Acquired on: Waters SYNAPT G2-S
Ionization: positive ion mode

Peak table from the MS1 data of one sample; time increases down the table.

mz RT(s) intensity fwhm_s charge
837.571 257 2.5e3 19 -
509.457 257 2.5e3 113 -
394.301 257 2.4e3 34 -
1156.698 257 2.3e3 21 -
705.495 259 3.4e3 66 -
692.495 259 3.2e3 38 -
1190.787 259 3.1e3 68 -
617.886 259 2.5e3 53 -
327.252 259 2.4e3 40 -
701.571 259 2.3e3 34 -
1174.805 259 2.3e3 21 -
505.388 261 7.6e3 130 -
411.397 261 3.0e3 57 -
541.905 261 2.5e3 74 -
578.416 261 2.5e3 25 -
338.231 261 2.4e3 19 -
415.273 264 4.1e3 117 -
1041.728 264 3.2e3 75 -
464.836 264 2.8e3 62 -
587.465 264 2.8e3 27 -
841.637 264 2.5e3 32 -
393.298 266 8.0e3 392 -
1112.673 266 3.0e3 162 -
717.510 266 3.0e3 21 -
1058.705 266 2.1e3 19 -
906.680 268 4.2e3 43 -
603.439 268 3.6e3 153 -
1014.681 268 3.1e3 53 -
455.313 270 1.4e4 200 1
560.328 270 2.8e3 43 -
255.232 270 2.6e3 94 -
254.248 270 2.5e3 86 -
182.063 270 1.9e3 15 -
656.547 272 3.4e3 17 -
470.332 272 3.2e3 153 -
1084.657 272 3.1e3 243 -
634.452 272 2.7e3 19 -
493.350 272 2.6e3 28 -
632.472 272 2.1e3 8 -
672.536 274 3.8e3 53 -
